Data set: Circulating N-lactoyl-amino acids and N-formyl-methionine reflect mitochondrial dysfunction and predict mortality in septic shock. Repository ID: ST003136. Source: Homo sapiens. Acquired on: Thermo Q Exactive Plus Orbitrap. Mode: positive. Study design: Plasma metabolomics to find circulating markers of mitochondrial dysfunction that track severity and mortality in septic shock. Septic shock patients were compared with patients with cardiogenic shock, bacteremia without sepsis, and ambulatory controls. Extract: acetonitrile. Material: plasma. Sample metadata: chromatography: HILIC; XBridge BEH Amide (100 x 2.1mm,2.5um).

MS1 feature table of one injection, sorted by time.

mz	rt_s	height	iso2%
93.065	393	1.7e5	-
426.801	393	1.7e5	-
330.599	393	1.7e5	-
106.050	393	1.6e5	-
264.884	393	1.5e5	-
286.103	393	1.4e5	-
456.999	393	1.4e5	-
260.074	393	1.2e5	-
454.156	393	1.2e5	-
278.862	393	1.2e5	-
144.102	393	1.1e5	-
70.065	393	1.1e5	-
158.913	393	1.1e5	-
171.076	393	1.1e5	-
656.201	393	1.1e5	-
120.066	393	1.1e5	-
309.129	393	9.3e4	-
166.916	393	9.2e4	-
413.035	393	9.2e4	-
86.060	393	8.4e4	-
113.071	393	8.1e4	-
132.102	393	7.4e4	-
214.032	393	7.3e4	-
98.071	393	6.8e4	-
263.124	393	6.7e4	-
285.120	393	6.7e4	-
99.067	393	6.5e4	-
123.055	393	6.4e4	-
115.050	393	6.4e4	-
242.068	393	6.2e4	-
90.091	393	6.2e4	-
478.980	393	5.9e4	-
300.844	393	5.7e4	-
194.103	393	5.7e4	-
89.035	393	5.7e4	-
192.050	393	5.0e4	-
172.097	393	4.9e4	-
126.066	393	4.7e4	-
182.081	393	4.4e4	-
557.049	393	4.4e4	-
348.070	393	4.2e4	-
115.095	393	4.1e4	-
290.269	393	3.9e4	-
155.070	393	3.7e4	-
120.011	393	3.6e4	-
308.848	393	3.6e4	-
154.061	393	3.6e4	-
148.074	393	3.4e4	-
143.118	395	1.1e6	-
204.913	395	4.4e5	-
306.852	395	3.9e5	-
75.055	395	3.8e5	-
124.087	395	3.8e5	-
317.056	395	2.6e5	-
104.071	395	2.5e5	-
194.118	395	2.1e5	-
144.982	395	1.7e5	-
100.112	395	1.6e5	-
188.176	395	1.5e5	-
85.040	395	1.4e5	-
180.894	395	1.3e5	-
231.098	395	1.1e5	-
448.783	395	1.0e5	-
244.129	395	1.0e5	-
388.855	395	9.4e4	-
100.076	395	9.3e4	-
135.096	395	8.2e4	-
286.140	395	6.6e4	-
135.081	395	6.5e4	-
136.062	395	5.7e4	-
144.066	395	5.5e4	-
161.129	395	4.9e4	-
286.866	395	4.6e4	-
250.988	395	4.2e4	-
149.056	395	4.2e4	-
322.826	395	4.1e4	-
261.108	395	3.6e4	-
142.061	395	3.4e4	-
122.081	396	8.3e5	-
88.076	396	4.1e5	-
246.924	396	3.3e5	-
270.885	396	2.2e5	-
286.916	396	1.8e5	-
125.071	396	1.6e5	-
180.087	396	1.1e5	-
352.888	396	1.0e5	-
412.816	396	7.2e4	-
328.927	396	6.7e4	-
368.919	396	5.0e4	-
500.962	396	4.7e4	-
428.847	396	4.7e4	-
220.887	396	4.5e4	-
496.798	396	3.7e4	-
522.944	396	3.5e4	-
310.877	397	1.3e5	-
376.849	397	7.2e4	-
375.098	397	5.3e4	-
392.880	397	4.7e4	-
249.108	400	7.8e5	-
128.071	400	1.0e5	-
159.076	401	1.1e6	-
114.055	401	9.5e5	-
143.082	401	9.3e5	-
75.947	401	5.9e5	-
88.039	401	5.4e5	-
349.017	401	4.7e5	-
78.768	401	4.4e5	-
75.946	401	2.4e5	-
124.037	401	1.9e5	-
127.050	401	1.8e5	-
203.103	401	1.6e5	-
295.853	402	8.9e5	-
290.382	402	8.5e5	-
86.060	402	8.0e5	-
429.012	402	2.8e5	-
74.060	402	2.7e5	-
292.760	402	2.6e5	-
158.092	402	2.4e5	-
99.092	402	1.3e5	-
665.075	403	1.1e6	-
175.031	403	1.1e6	-
146.044	403	6.3e5	-
290.377	403	4.9e5	-
627.128	403	4.3e5	-
85.076	403	2.9e5	-
369.001	403	2.9e5	-
70.065	403	2.4e5	-
73.524	403	2.4e5	-
176.055	403	2.3e5	-
73.399	403	2.3e5	-
101.047	403	1.8e5	-
134.045	403	1.6e5	-
89.072	403	1.3e5	-
331.547	404	9.3e5	-
287.055	404	8.9e5	-
507.055	404	7.5e5	-
390.082	404	5.1e5	-
339.036	404	4.8e5	-
83.060	404	4.2e5	-
82.759	404	4.1e5	-
676.047	404	3.0e5	-
376.064	404	2.9e5	-
330.840	404	2.7e5	-
140.002	404	2.6e5	-
205.082	404	2.3e5	-
125.986	404	2.0e5	-
683.065	405	5.2e5	-
975.152	406	2.2e5	-
298.053	406	1.8e5	-
217.082	406	1.8e5	-
937.207	406	1.3e5	-
393.057	408	4.6e5	-
80.050	408	4.0e5	-
314.891	408	3.6e5	-
317.056	408	3.5e5	-
101.071	408	2.8e5	-
315.045	408	2.6e5	-
127.050	408	2.3e5	-
203.139	408	1.9e5	-
372.101	408	1.9e5	-
124.037	408	1.7e5	-
145.097	408	1.4e5	-
120.066	408	1.1e5	-
132.102	408	1.1e5	-
190.084	408	8.8e4	-
204.098	408	6.3e4	-
667.100	409	2.9e5	-
629.153	409	2.8e5	-
201.044	409	7.3e4	-
74.096	410	2.8e5	-
316.102	410	1.1e5	-
90.055	410	1.1e5	-
268.103	410	9.4e4	-
279.159	410	6.1e4	-
266.160	410	5.7e4	-
192.050	410	5.7e4	-
276.119	410	4.7e4	-
154.086	410	3.4e4	-
651.135	411	1.0e5	-
120.011	411	9.8e4	-
330.598	411	9.8e4	-
683.338	411	8.8e4	-
192.032	411	8.2e4	-
429.023	411	7.0e4	-
556.056	411	6.7e4	-
161.038	411	6.0e4	-
981.171	411	5.7e4	-
310.132	411	5.2e4	-
172.153	411	4.7e4	-
125.090	411	3.7e4	-
660.081	411	3.6e4	-
375.008	412	5.6e5	-
128.954	412	4.6e5	-
75.055	412	4.3e5	-
323.181	412	3.7e5	-
451.167	412	2.4e5	-
403.084	412	1.9e5	-
346.020	412	1.9e5	-
162.113	412	1.7e5	-
315.018	412	1.7e5	-
